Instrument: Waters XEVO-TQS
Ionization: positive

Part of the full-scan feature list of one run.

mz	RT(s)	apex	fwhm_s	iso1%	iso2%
240.586	54	1.4e7	13	-	-
402.611	54	1.4e7	282	-	-
516.618	54	1.3e7	199	-	-
489.669	54	1.3e7	25	-	-
460.608	54	1.2e7	22	-	-
326.626	54	1.1e7	79	-	-
570.387	54	1.1e7	111	-	-
516.682	54	1.1e7	76	-	-
487.941	54	1.1e7	22	-	-
446.525	54	1.1e7	32	-	-
388.656	54	1.0e7	38	-	-
325.921	54	9.9e6	51	-	-
570.579	54	9.8e6	47	-	-
570.259	57	1.0e7	73	-	-
488.069	57	1.0e7	22	-	-
542.478	57	7.9e6	54	-	-
539.918	60	9.8e6	19	-	-
540.622	60	9.6e6	92	-	-
628.443	60	7.8e6	19	-	-
584.469	63	1.3e7	420	-	-
430.265	63	1.2e7	25	-	-
474.498	63	1.0e7	133	-	-
606.104	63	9.3e6	47	-	-
570.643	63	7.8e6	32	-	-
488.325	63	7.7e6	25	-	-
474.562	63	7.7e6	13	-	-
584.981	63	6.8e6	25	-	-
496.390	66	9.5e6	101	-	-
518.474	66	9.5e6	19	-	-
518.410	66	9.1e6	161	-	-
584.597	70	1.1e7	272	-	-
584.853	70	9.3e6	60	-	-
562.257	73	1.1e7	373	-	-
687.075	73	8.0e6	28	-	-
540.046	76	9.4e6	269	-	-
584.789	79	9.3e6	73	-	-
542.350	79	7.1e6	22	-	-
584.213	82	1.3e7	193	-	-
562.449	82	1.1e7	500	-	-
518.282	82	9.8e6	73	-	-
408.309	82	9.4e6	19	-	-
496.070	82	8.4e6	28	-	-
584.277	85	1.3e7	398	-	-
540.430	85	1.1e7	488	-	-
540.110	85	1.1e7	342	-	-
488.261	85	8.7e6	28	-	-
518.218	89	1.1e7	139	-	-
628.379	89	9.3e6	54	-	-
496.134	89	8.7e6	51	-	-
139.625	89	8.5e6	38	-	-
540.814	89	7.7e6	60	-	-
239.754	89	7.3e6	22	-	-
496.710	89	6.8e6	25	-	-
584.085	92	1.0e7	364	-	-
561.937	92	9.4e6	28	-	-
562.065	92	9.3e6	79	-	-
562.642	92	7.9e6	66	-	-
517.898	92	7.1e6	25	-	-
562.193	95	9.7e6	193	-	-
628.635	95	9.5e6	111	-	-
583.829	95	8.1e6	19	-	-
430.201	95	7.8e6	28	-	-
555.088	95	7.4e6	38	-	-
540.366	98	1.2e7	417	-	-
606.296	98	9.5e6	60	-	-
628.187	98	9.5e6	51	-	-
599.063	98	9.3e6	25	-	-
583.893	98	8.5e6	66	-	-
606.232	98	8.4e6	47	-	-
643.165	98	8.1e6	32	-	-
518.538	98	8.1e6	60	-	-
488.069	98	7.1e6	60	-	-
140.265	101	8.8e6	108	-	-
240.586	101	7.7e6	76	-	-
584.725	104	9.5e6	250	-	-
628.251	104	9.4e6	316	-	-
539.982	104	9.3e6	95	-	-
539.854	104	8.6e6	89	-	-
606.488	104	8.1e6	57	-	-
540.238	108	1.1e7	404	-	-
628.955	111	8.8e6	38	-	-
584.405	114	1.1e7	367	-	-
540.174	114	1.1e7	348	-	-
584.981	114	9.9e6	54	-	-
628.123	114	8.5e6	47	-	-
562.321	117	1.2e7	373	-	-
562.386	117	1.2e7	171	-	-
628.571	117	8.0e6	44	-	-
584.661	120	1.0e7	168	-	-
518.474	120	9.1e6	54	-	-
518.602	120	9.0e6	44	-	-
460.095	120	8.8e6	89	-	-
460.480	120	8.7e6	89	-	-
496.518	120	8.6e6	38	-	-
584.021	123	1.1e7	111	-	-
460.543	123	1.0e7	120	-	-
628.315	123	9.9e6	316	-	-
496.198	123	9.8e6	66	-	-
554.896	123	8.2e6	16	-	-
496.262	127	1.0e7	133	-	-
